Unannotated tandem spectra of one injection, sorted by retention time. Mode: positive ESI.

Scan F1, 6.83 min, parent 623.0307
m/z	rel. int. %
540.0067	100
623.0317	81
477.9889	49
393.9707	47
475.9937	38
331.9539	33
558.0172	32
455.9873	30
413.9769	28
415.9736	22
351.9600	21
289.9428	19
125.9910	15
290.9272	13
269.9371	12
291.9384	12
329.9583	11
333.9483	11
287.9465	11
353.9544	11
541.0092	10
457.9850	10
373.9630	9
395.9662	9
309.9511	9
352.9444	8
274.9322	8
311.9480	8
267.9405	7
349.9635	7
391.9766	7
247.9320	6
371.9692	6
411.9810	6
559.0208	6
292.9221	6

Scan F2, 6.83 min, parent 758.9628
m/z	rel. int. %
390.9767	100
268.9910	19
391.9803	15
314.9784	13
392.9729	11
389.0157	10
281.9821	9
342.9735	6
343.9800	5
342.0189	5
267.9838	5

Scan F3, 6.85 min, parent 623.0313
m/z	rel. int. %
540.0067	100
623.0317	96
477.9900	62
393.9708	58
475.9933	41
558.0192	41
331.9545	39
455.9889	37
413.9777	34
415.9737	28
351.9602	25
289.9441	25
269.9375	17
125.9911	16
541.0095	15
329.9595	14
290.9279	13
291.9391	13
311.9471	12
353.9571	12
457.9835	12
333.9495	11
287.9477	11
373.9631	9
309.9521	8
267.9418	8
274.9333	8
395.9649	8
248.9799	8
247.9334	8
391.9742	8
292.9225	7
352.9454	7
349.9643	6
394.9739	6
332.9381	6

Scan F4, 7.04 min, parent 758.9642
m/z	rel. int. %
390.9770	100
268.9913	18
391.9800	15
392.9747	14
314.9795	13
281.9813	7
342.9739	5
343.9821	4

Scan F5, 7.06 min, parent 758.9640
m/z	rel. int. %
390.9769	100
268.9907	18
391.9790	15
314.9792	14
392.9736	12
281.9810	7
342.9738	6
343.9817	5

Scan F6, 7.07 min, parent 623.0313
m/z	rel. int. %
623.0314	100
540.0067	84
393.9696	46
477.9894	45
558.0162	32
475.9935	31
413.9766	29
331.9536	26
455.9867	26
289.9426	23
415.9719	20
351.9605	17
457.9837	12
125.9917	11
269.9369	11
290.9280	10
353.9560	9
291.9400	9
333.9483	8
287.9474	8
373.9643	8
329.9582	8
274.9332	8
292.9241	7
391.9732	7
352.9456	7
245.9365	7
541.0103	6
395.9677	6
311.9470	6
248.9804	6
309.9517	6
349.9653	6
267.9428	5
371.9684	5
247.9328	5

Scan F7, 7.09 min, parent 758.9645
m/z	rel. int. %
390.9771	100
268.9908	16
391.9801	15
392.9744	14
314.9793	12
281.9812	7
342.9739	6
343.9815	5

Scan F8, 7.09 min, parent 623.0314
m/z	rel. int. %
623.0314	100
540.0057	78
477.9904	41
393.9706	39
475.9945	30
558.0170	30
455.9877	24
331.9539	24
413.9765	22
415.9726	19
351.9596	18
289.9435	15
290.9281	11
269.9362	10
353.9545	9
291.9391	9
287.9471	9
333.9503	9
457.9839	8
373.9637	8
125.9912	8
541.0101	7
352.9437	7
395.9662	7
329.9569	7
311.9477	6
391.9734	6
248.9792	5
285.9508	5
186.9627	5
245.9371	4

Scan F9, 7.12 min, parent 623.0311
m/z	rel. int. %
623.0322	100
540.0062	93
477.9902	55
393.9698	46
475.9930	38
331.9536	35
455.9867	33
413.9767	30
558.0176	29
415.9723	29
351.9587	22
289.9432	20
269.9371	17
125.9914	15
353.9564	14
291.9392	11
287.9467	11
290.9275	11
274.9319	10
333.9507	10
541.0080	9
457.9816	9
349.9649	9
292.9237	8
245.9364	8
352.9435	8
247.9319	7
373.9648	7
311.9478	7
391.9752	7
248.9805	7
395.9673	7
329.9607	6
168.0015	6
206.9689	6
267.9409	6

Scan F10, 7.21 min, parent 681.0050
m/z	rel. int. %
375.0000	100
376.0033	14
376.9970	11

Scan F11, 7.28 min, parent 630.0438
m/z	rel. int. %
261.0071	100
289.0024	49
307.0121	40
262.0095	11
263.0038	10
290.0044	9
290.9994	6
328.9938	5
308.0150	5
324.0396	5
227.0192	4

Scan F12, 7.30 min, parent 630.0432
m/z	rel. int. %
261.0070	100
289.0016	58
307.0124	44
262.0102	11
263.0028	9
290.0036	8
227.0188	8
328.9942	8
290.9972	6
308.0158	6
324.0379	5

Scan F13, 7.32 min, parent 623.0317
m/z	rel. int. %
623.0315	100
540.0055	83
477.9897	47
393.9706	43
455.9875	34
475.9930	31
413.9774	29
331.9530	28
558.0160	27
415.9723	22
289.9436	19
351.9602	17
125.9911	16
269.9375	12
333.9499	11
353.9557	11
291.9381	11
541.0094	11
290.9268	10
395.9674	9
373.9633	8
309.9508	8
391.9735	8
457.9845	8
287.9469	8
349.9648	8
329.9583	7
274.9320	7
416.9612	6
247.9311	6
311.9486	6
288.9313	6
352.9440	5
411.9839	5
292.9218	5

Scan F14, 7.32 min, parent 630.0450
m/z	rel. int. %
261.0070	100
289.0019	53
307.0125	42
262.0098	14
263.0037	9
290.0047	8
324.0381	6
328.9937	6
227.0194	6
308.0147	5
290.9976	5
199.0239	4
309.0087	4

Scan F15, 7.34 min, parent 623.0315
m/z	rel. int. %
623.0303	100
540.0049	85
477.9896	49
393.9705	47
455.9868	33
331.9535	32
413.9770	31
558.0161	31
415.9728	30
475.9934	29
351.9599	19
289.9428	18
125.9911	13
457.9832	13
291.9397	13
269.9370	12
287.9471	10
541.0092	10
373.9656	10
329.9580	10
290.9270	10
274.9333	10
395.9666	8
292.9230	8
311.9469	8
333.9498	8
309.9526	8
353.9534	7
245.9379	7
248.9808	7
349.9635	6
204.9733	6
267.9406	5
168.0022	5

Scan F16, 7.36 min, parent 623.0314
m/z	rel. int. %
623.0309	100
540.0065	82
393.9699	41
477.9895	41
475.9924	33
455.9870	32
331.9535	31
558.0160	31
413.9754	24
289.9434	22
351.9607	22
415.9712	21
290.9266	13
287.9471	13
291.9384	12
269.9364	11
541.0078	10
457.9839	10
395.9676	10
373.9643	10
125.9917	10
329.9571	9
333.9492	9
349.9643	8
311.9457	8
353.9531	8
309.9514	7
352.9435	7
267.9394	7
245.9370	6
411.9843	6
288.9326	6
268.9861	5
248.9807	5
186.9632	5

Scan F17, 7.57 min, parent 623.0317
m/z	rel. int. %
623.0309	100
540.0061	82
393.9701	48
477.9897	45
475.9927	30
558.0155	27
455.9880	26
413.9757	23
331.9542	21
351.9611	19
415.9724	18
289.9431	15
269.9372	14
125.9911	11
541.0076	10
291.9379	10
290.9286	9
353.9550	9
373.9650	9
329.9584	9
333.9482	8
311.9475	8
457.9855	7
309.9507	7
352.9446	7
349.9634	7
274.9316	7
267.9410	6
247.9322	6
186.9622	5

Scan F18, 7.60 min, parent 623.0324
m/z	rel. int. %
623.0319	100
540.0071	87
477.9898	51
393.9701	41
413.9771	36
475.9935	32
558.0175	32
455.9877	26
415.9729	25
331.9535	24
351.9602	20
289.9442	19
291.9397	15
125.9909	12
333.9494	12
541.0078	11
290.9265	11
287.9473	11
457.9839	10
269.9366	10
395.9647	9
329.9600	9
353.9555	8
309.9535	7
267.9415	7
245.9375	7
352.9446	7
371.9687	7
268.9858	6
274.9316	6
292.9256	6
391.9736	6
186.9643	6

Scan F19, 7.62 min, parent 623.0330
m/z	rel. int. %
623.0317	100
540.0071	89
475.9944	44
393.9705	43
477.9894	37
455.9872	30
558.0155	30
413.9770	28
331.9547	26
415.9728	24
351.9589	21
269.9372	15
289.9426	14
353.9550	13
541.0093	12
329.9561	11
290.9268	11
125.9908	11
291.9396	10
274.9310	9
373.9642	9
333.9487	8
457.9850	8
352.9443	8
287.9480	8
395.9656	8
391.9747	8
311.9467	7
309.9547	7
371.9658	7

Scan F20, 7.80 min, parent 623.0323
m/z	rel. int. %
623.0312	100
540.0057	84
477.9891	53
393.9705	45
475.9930	37
455.9874	33
413.9762	28
558.0165	28
415.9713	27
331.9536	27
351.9603	20
289.9431	17
269.9375	11
541.0086	10
353.9563	10
274.9329	10
457.9817	10
291.9380	10
287.9480	9
125.9916	9
290.9270	8
311.9472	8
329.9590	7
391.9741	7
247.9323	7
309.9524	7
395.9645	7
352.9454	7
349.9660	6
411.9806	6
373.9646	6
333.9506	6
354.9419	6
245.9358	5

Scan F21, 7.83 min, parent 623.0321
m/z	rel. int. %
540.0065	100
623.0324	80
393.9710	53
477.9890	52
475.9932	41
331.9537	34
455.9869	34
413.9767	30
558.0178	27
415.9732	24
351.9605	21
289.9438	19
290.9278	13
269.9374	13
329.9589	13
457.9835	13
287.9468	12
541.0085	12
353.9558	12
373.9645	11
291.9398	11
125.9911	11
333.9502	10
247.9317	9
267.9400	8
395.9681	8
309.9512	8
311.9467	8
352.9442	7
168.0019	7
414.9639	7
391.9723	7
274.9337	6
349.9670	6
186.9632	6
248.9807	6

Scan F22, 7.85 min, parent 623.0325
m/z	rel. int. %
540.0062	100
623.0312	99
393.9707	51
477.9899	46
558.0169	39
475.9935	37
455.9876	36
331.9535	33
413.9770	29
351.9596	25
289.9431	25
415.9721	24
457.9832	15
290.9272	14
541.0089	14
269.9365	13
291.9388	12
353.9560	12
125.9911	11
373.9636	11
287.9485	10
311.9489	9
274.9318	9
395.9675	9
333.9483	9
267.9402	9
329.9580	8
349.9637	7
352.9453	7
186.9630	7
416.9571	7
290.0056	6
309.9522	6
411.9787	6
204.9739	6
494.0060	6

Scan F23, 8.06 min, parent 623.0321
m/z	rel. int. %
623.0320	100
540.0064	87
393.9703	50
477.9892	41
475.9942	34
558.0178	31
455.9877	29
331.9536	27
413.9770	26
415.9728	25
351.9603	17
289.9425	16
269.9367	15
125.9914	14
353.9552	14
290.9274	12
329.9586	10
395.9678	9
291.9378	9
287.9467	9
457.9844	8
311.9478	8
333.9525	8
541.0092	7
274.9317	7
373.9630	7
292.9250	7
411.9803	7
309.9514	7
247.9330	7
186.9627	5
349.9656	5
245.9364	5
352.9454	5
391.9762	5
267.9420	5

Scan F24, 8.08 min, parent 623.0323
m/z	rel. int. %
623.0314	100
540.0053	93
477.9891	50
393.9706	48
475.9935	35
558.0166	35
455.9866	33
331.9537	29
413.9761	27
415.9729	25
289.9424	23
351.9593	20
269.9368	13
125.9913	12
329.9584	12
541.0089	12
353.9565	11
290.9268	11
287.9471	10
291.9390	10
457.9839	10
274.9312	9
333.9483	9
311.9468	9
395.9655	8
373.9638	8
309.9506	7
352.9470	7
349.9627	7
391.9748	7
245.9372	6
204.9732	6
292.9218	5
559.0213	5
229.9210	5

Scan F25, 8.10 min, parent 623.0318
m/z	rel. int. %
623.0320	100
540.0068	97
393.9708	59
477.9900	58
455.9874	41
475.9940	40
558.0179	37
331.9540	36
413.9765	32
415.9732	27
351.9601	24
289.9440	23
269.9369	19
125.9911	18
353.9557	14
290.9279	14
541.0107	13
311.9479	12
291.9387	12
333.9493	12
186.9639	12
373.9660	12
395.9681	11
274.9324	11
457.9843	11
287.9483	10
329.9590	10
352.9443	9
349.9652	9
292.9248	8
371.9692	7
267.9420	7
309.9512	7
247.9324	7
288.9321	6
248.9814	6

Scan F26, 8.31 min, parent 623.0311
m/z	rel. int. %
623.0315	100
540.0068	100
477.9895	60
393.9712	56
475.9939	50
558.0173	42
413.9767	42
331.9538	38
455.9888	37
415.9728	32
289.9433	30
351.9607	29
291.9390	16
269.9370	14
541.0092	14
329.9589	14
290.9283	13
125.9916	13
311.9482	13
457.9831	13
274.9317	12
333.9489	12
352.9458	11
287.9476	11
391.9752	10
373.9643	10
395.9676	10
353.9557	10
309.9521	9
411.9828	9
248.9805	9
349.9632	7
267.9409	7
394.9737	7
245.9365	7
371.9694	7

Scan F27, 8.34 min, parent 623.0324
m/z	rel. int. %
540.0055	100
623.0316	99
477.9902	56
393.9709	50
475.9934	37
331.9539	34
413.9772	33
455.9880	32
558.0167	32
415.9723	28
351.9600	24
289.9434	19
541.0102	13
290.9272	13
333.9499	13
269.9371	12
353.9556	12
311.9483	11
329.9586	11
457.9835	11
291.9377	10
125.9914	10
373.9658	10
352.9431	9
349.9640	9
274.9315	9
287.9475	8
292.9243	8
395.9660	8
267.9414	7
245.9363	7
391.9751	7
247.9324	6
416.9612	6
309.9516	6
411.9803	5

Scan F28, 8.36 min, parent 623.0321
m/z	rel. int. %
623.0306	100
540.0070	89
477.9891	57
393.9702	54
475.9938	41
455.9886	37
558.0169	36
413.9769	35
331.9534	33
415.9730	26
289.9431	24
351.9596	23
125.9918	17
269.9363	15
333.9502	14
329.9595	13
373.9637	13
541.0084	13
353.9566	13
457.9840	13
290.9268	12
287.9468	12
395.9675	11
291.9385	11
352.9453	10
309.9518	10
311.9476	9
186.9629	9
349.9631	9
274.9323	8
391.9739	8
292.9227	8
267.9407	7
371.9693	7
245.9379	7
247.9331	6

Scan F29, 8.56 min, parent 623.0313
m/z	rel. int. %
623.0314	100
540.0076	87
393.9711	55
477.9897	51
475.9945	38
455.9887	36
558.0168	34
331.9545	32
413.9782	31
351.9603	27
415.9733	22
289.9435	19
125.9920	14
353.9567	13
291.9398	13
269.9368	12
290.9270	11
373.9643	11
311.9484	9
457.9822	9
352.9453	9
541.0095	9
395.9639	9
329.9595	9
333.9502	9
267.9409	8
287.9482	8
248.9801	7
274.9315	7
391.9775	7
371.9699	7
349.9638	7
478.9887	6
245.9370	6
292.9246	6
247.9325	6

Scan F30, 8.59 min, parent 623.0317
m/z	rel. int. %
623.0322	100
540.0075	94
477.9896	59
393.9709	55
475.9936	42
455.9875	38
331.9543	36
558.0168	36
413.9774	30
415.9725	30
289.9439	24
351.9599	23
125.9915	20
290.9277	18
353.9569	14
269.9373	14
333.9498	13
541.0095	13
291.9383	12
274.9326	11
311.9483	11
329.9586	11
373.9640	11
395.9675	11
287.9476	10
457.9842	10
352.9431	9
245.9370	8
267.9405	7
349.9641	7
292.9239	7
416.9638	7
332.9387	7
186.9640	7
559.0188	7
309.9523	7

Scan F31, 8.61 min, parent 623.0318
m/z	rel. int. %
540.0065	100
623.0320	84
477.9906	59
393.9706	57
455.9881	41
475.9945	41
331.9536	39
558.0164	36
413.9766	34
415.9727	31
351.9601	26
289.9437	24
125.9913	17
269.9370	16
290.9276	15
287.9481	13
329.9581	13
311.9481	12
333.9495	12
457.9841	12
291.9402	11
541.0105	11
353.9560	11
245.9367	10
373.9647	10
274.9314	10
309.9509	10
186.9638	9
478.9890	8
352.9443	8
395.9679	8
292.9232	8
247.9331	8
416.9609	8
267.9423	7
248.9821	7

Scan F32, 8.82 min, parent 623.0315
m/z	rel. int. %
540.0069	100
623.0323	89
393.9707	57
477.9908	56
475.9951	39
331.9544	39
455.9885	36
413.9773	36
558.0169	32
415.9721	28
351.9607	27
289.9438	26
287.9473	16
329.9584	15
274.9325	14
290.9271	14
125.9910	14
291.9389	13
353.9550	13
541.0093	13
457.9850	12
373.9641	11
269.9369	11
333.9513	10
352.9439	10
292.9226	9
311.9471	9
349.9654	9
395.9669	9
245.9369	9
267.9411	8
478.9928	8
411.9828	8
416.9586	7
309.9521	7
204.9748	6

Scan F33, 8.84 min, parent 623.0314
m/z	rel. int. %
540.0065	100
623.0312	88
477.9896	54
393.9709	49
475.9941	39
455.9881	39
413.9773	34
331.9544	33
558.0177	32
415.9733	28
351.9596	24
289.9427	20
269.9380	18
353.9557	15
457.9827	13
287.9487	12
291.9389	12
125.9915	12
311.9477	11
290.9271	11
333.9492	11
541.0122	10
349.9635	10
373.9655	10
267.9417	10
329.9577	10
309.9514	9
395.9671	9
391.9744	9
274.9330	9
478.9868	8
245.9364	7
248.9805	7
247.9332	6
416.9597	6
288.9308	6

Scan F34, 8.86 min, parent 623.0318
m/z	rel. int. %
623.0313	100
540.0059	89
393.9710	53
477.9896	51
475.9943	39
455.9868	34
558.0170	33
413.9770	31
331.9538	28
415.9727	25
351.9607	18
289.9438	18
125.9912	13
291.9395	13
269.9368	13
333.9485	13
541.0093	13
353.9563	12
373.9643	12
274.9313	11
395.9663	11
287.9473	10
290.9275	10
457.9867	9
329.9584	9
311.9489	8
391.9749	8
248.9806	8
168.0019	7
416.9551	7
309.9517	7
292.9232	7
349.9644	6
354.9395	5
245.9373	5
371.9665	5

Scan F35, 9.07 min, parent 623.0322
m/z	rel. int. %
540.0066	100
623.0315	91
393.9713	54
477.9904	51
475.9944	40
455.9877	36
558.0169	35
331.9540	32
413.9767	29
415.9729	29
351.9605	22
289.9435	19
269.9371	14
291.9384	14
125.9912	13
290.9274	12
541.0091	11
353.9551	11
457.9840	11
287.9478	10
274.9319	10
333.9503	10
267.9421	9
329.9581	8
373.9676	8
309.9526	8
311.9489	8
395.9673	8
349.9633	8
245.9379	7
247.9344	6
186.9631	6
248.9812	6
292.9204	6
391.9785	6
288.9324	6

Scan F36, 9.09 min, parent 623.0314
m/z	rel. int. %
623.0325	100
540.0068	96
477.9890	55
393.9704	55
475.9937	41
331.9536	35
558.0182	35
455.9871	31
413.9771	31
415.9735	29
351.9600	24
289.9428	20
269.9367	15
291.9389	14
125.9914	14
541.0082	12
353.9536	11
290.9269	11
329.9580	11
457.9820	11
373.9648	11
333.9491	11
311.9483	10
309.9516	10
287.9479	9
274.9323	9
352.9438	9
395.9665	9
292.9229	8
478.9869	7
391.9749	7
416.9673	7
371.9668	7
247.9334	7
186.9631	6
349.9638	6

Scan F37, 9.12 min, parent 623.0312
m/z	rel. int. %
540.0067	100
623.0314	94
477.9907	57
393.9711	55
558.0169	40
455.9887	38
475.9946	36
331.9539	34
413.9773	28
415.9721	26
289.9433	25
351.9608	23
457.9842	13
125.9909	12
329.9581	12
373.9650	12
269.9369	11
290.9270	11
541.0094	11
353.9564	11
287.9484	11
311.9482	11
333.9506	11
291.9396	10
352.9442	10
395.9661	9
349.9647	9
267.9421	8
478.9900	7
245.9377	7
248.9804	7
274.9330	6
186.9639	6
292.9226	6
309.9540	6
414.9641	6

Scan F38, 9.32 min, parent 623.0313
m/z	rel. int. %
540.0058	100
623.0316	83
477.9901	56
393.9709	52
475.9930	40
558.0174	37
413.9771	35
455.9875	34
331.9536	32
415.9719	29
351.9599	25
289.9433	23
290.9273	16
269.9368	15
125.9916	14
291.9390	12
457.9840	12
373.9637	11
333.9497	11
541.0093	11
274.9327	11
329.9588	11
311.9485	11
309.9492	9
287.9482	9
245.9367	9
352.9447	9
247.9327	9
292.9213	8
395.9670	8
353.9572	8
349.9644	8
186.9629	8
371.9667	7
267.9416	7
391.9751	7

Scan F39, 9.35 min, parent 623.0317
m/z	rel. int. %
540.0070	100
623.0320	90
477.9890	60
393.9702	55
475.9946	41
455.9882	37
558.0180	36
331.9544	33
413.9774	30
415.9727	26
351.9596	23
289.9436	22
353.9557	14
290.9273	13
269.9370	13
541.0111	13
291.9389	12
329.9573	12
125.9912	12
311.9468	12
333.9501	11
457.9821	11
274.9326	10
373.9653	10
395.9679	9
267.9411	9
287.9474	9
309.9500	8
292.9241	7
349.9630	7
245.9377	7
411.9816	7
248.9808	7
186.9642	7
206.9696	7
352.9449	7

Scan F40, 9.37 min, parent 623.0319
m/z	rel. int. %
623.0312	100
540.0067	97
477.9899	56
393.9705	51
475.9940	39
455.9873	39
558.0171	37
331.9541	33
415.9725	32
413.9767	31
289.9437	25
351.9598	25
269.9371	17
290.9265	17
353.9556	13
373.9642	13
125.9911	13
333.9494	12
287.9482	12
291.9377	12
329.9565	12
541.0088	11
311.9487	10
457.9822	10
309.9517	9
395.9664	9
391.9742	8
274.9322	8
352.9446	8
245.9362	8
247.9324	7
411.9840	7
168.0023	7
248.9798	7
349.9646	6
267.9410	6

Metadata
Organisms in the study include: Burkholderia cenocepacia J2315, Burkholderia cenocepacia K56-2Valvano
Mass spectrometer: impact II
Method: positive mode, impact II
Title: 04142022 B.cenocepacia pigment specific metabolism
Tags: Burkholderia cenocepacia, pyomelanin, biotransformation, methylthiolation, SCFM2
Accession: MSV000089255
